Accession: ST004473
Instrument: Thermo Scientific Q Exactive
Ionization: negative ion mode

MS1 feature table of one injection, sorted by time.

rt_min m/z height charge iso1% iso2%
2.67 171.066 7.4e4 - - -
2.67 487.363 6.7e4 - - -
2.67 92.051 4.8e4 - - -
2.67 228.205 4.5e4 - - -
2.67 132.923 4.4e4 - - -
2.67 209.118 4.0e4 - - -
2.67 266.078 4.0e4 - - -
2.68 445.199 2.1e5 1 22 -
2.68 117.056 1.4e5 - - -
2.68 213.015 1.2e5 - - -
2.68 99.926 8.2e4 - - -
2.68 196.025 7.2e4 - - -
2.68 116.921 6.8e4 - - -
2.68 239.129 6.5e4 - - -
2.68 99.045 6.2e4 - - -
2.68 465.104 5.5e4 - - -
2.68 251.013 5.2e4 - - -
2.68 351.218 4.9e4 - - -
2.68 298.156 4.3e4 - - -
2.68 116.934 4.3e4 - - -
2.68 208.044 4.1e4 - - -
2.68 227.104 3.9e4 - - -
2.68 140.986 3.8e4 - - -
2.69 182.046 2.7e5 - - -
2.69 166.014 1.0e5 - - -
2.69 309.101 9.5e4 - - -
2.69 436.291 8.8e4 - - -
2.69 128.045 8.8e4 - - -
2.69 143.991 8.5e4 - - -
2.69 145.050 7.5e4 - - -
2.69 181.009 6.4e4 - - -
2.69 157.050 6.1e4 - - -
2.69 129.050 5.8e4 - - -
2.69 422.230 5.4e4 - - -
2.69 448.174 5.3e4 - - -
2.69 168.981 5.2e4 - - -
2.69 232.979 5.0e4 - - -
2.69 118.918 4.8e4 - - -
2.69 279.233 4.8e4 - - -
2.69 467.102 4.3e4 - - -
2.70 130.944 1.6e5 - - -
2.70 200.093 1.6e5 - - -
2.70 180.030 7.0e4 - - -
2.70 149.061 6.2e4 - - -
2.70 126.056 4.7e4 - - -
2.70 123.009 4.6e4 - - -
2.71 131.071 1.9e5 - - -
2.71 187.097 1.5e5 - - -
2.71 105.979 7.8e4 - - -
2.71 80.940 7.6e4 - - -
2.71 199.134 7.5e4 - - -
2.71 92.975 7.0e4 - - -
2.71 213.052 5.7e4 - - -
2.71 156.067 5.6e4 - - -
2.71 131.035 5.4e4 - - -
2.71 181.018 5.4e4 - - -
2.71 167.038 5.3e4 - - -
2.71 226.062 5.0e4 - - -
2.71 210.932 4.6e4 - - -
2.71 159.066 4.2e4 - - -
2.71 201.067 4.0e4 - - -
2.71 177.997 3.9e4 - - -
2.72 169.098 4.1e5 - - -
2.72 190.051 4.0e5 1 11 -
2.72 142.087 3.6e5 1 10 -
2.72 142.917 3.5e5 - - -
2.72 225.062 3.4e5 - - -
2.72 140.919 3.3e5 - - -
2.72 119.035 1.3e5 - - -
2.72 183.005 1.3e5 - - -
2.72 146.061 1.2e5 - - -
2.72 185.082 1.0e5 - - -
2.72 107.050 1.0e5 - - -
2.72 166.040 6.0e4 - - -
2.72 177.092 5.0e4 - - -
2.72 165.056 4.7e4 - - -
2.72 217.042 4.4e4 - - -
2.72 132.057 3.9e4 - - -
2.73 218.046 1.3e5 - - -
2.73 130.066 9.6e4 - - -
2.73 199.098 4.3e4 - - -
2.74 154.947 2.0e5 - - -
2.74 143.991 1.0e5 - - -
2.74 138.056 8.8e4 - - -
2.74 405.286 6.5e4 - - -
2.74 87.003 4.7e4 - - -
2.74 285.207 4.6e4 - - -
2.75 491.359 2.7e5 1 31 -
2.75 395.244 1.3e5 1 23 -
2.75 196.994 7.0e4 - - -
2.75 107.036 5.2e4 - - -
2.75 105.046 4.8e4 - - -
2.76 201.113 5.2e4 - - -
2.77 121.072 9.6e4 - - -
2.77 127.004 7.2e4 - - -
2.77 195.033 7.1e4 - - -
2.77 167.035 6.3e4 - - -
2.78 131.091 1.6e5 - - -
2.78 122.025 8.3e4 - - -
2.78 74.024 7.4e4 - - -
